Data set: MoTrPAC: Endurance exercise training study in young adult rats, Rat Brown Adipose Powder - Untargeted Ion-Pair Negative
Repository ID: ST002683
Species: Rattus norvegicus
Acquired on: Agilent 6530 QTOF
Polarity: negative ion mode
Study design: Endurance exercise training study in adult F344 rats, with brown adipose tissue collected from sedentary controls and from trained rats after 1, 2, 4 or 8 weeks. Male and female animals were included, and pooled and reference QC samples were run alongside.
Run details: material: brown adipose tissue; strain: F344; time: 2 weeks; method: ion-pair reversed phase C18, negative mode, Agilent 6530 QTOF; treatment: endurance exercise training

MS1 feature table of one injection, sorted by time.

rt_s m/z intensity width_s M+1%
9 694.910 2.6e3 17 -
13 362.291 3.2e3 8 -
17 119.036 3.2e3 7 -
19 100.935 2.9e3 6 -
24 347.011 2.6e3 6 -
30 458.970 2.6e3 32 -
31 634.927 2.2e3 10 -
33 574.950 3.4e3 12 -
34 604.973 2.4e3 30 -
35 354.944 2.3e3 27 -
37 545.004 2.3e3 28 -
38 536.914 3.1e3 15 -
39 258.992 2.6e3 41 -
40 382.984 2.2e3 35 -
41 212.919 2.4e3 27 -
43 536.918 2.5e3 44 -
44 698.929 2.3e3 14 -
49 494.935 2.8e3 37 -
49 698.942 2.3e3 21 -
50 600.953 2.9e3 47 -
52 558.959 3.5e3 34 -
53 560.946 2.2e3 19 -
57 216.854 2.6e3 15 -
60 538.994 8.7e3 3 -
60 1037.930 3.1e3 30 -
61 602.974 1.0e4 12 -
62 651.028 1.1e4 9 -
62 840.966 8.2e3 8 -
62 741.990 6.8e3 9 -
62 527.010 2.8e3 6 -
63 586.003 6.1e3 11 -
63 1034.943 5.8e3 7 -
65 756.963 1.2e4 8 -
65 494.972 1.1e4 6 33
65 772.938 5.0e3 8 -
66 548.916 1.2e4 6 -
66 646.896 1.1e4 6 -
66 1196.910 9.7e3 7 -
66 798.934 9.6e3 9 -
66 254.976 9.5e3 8 -
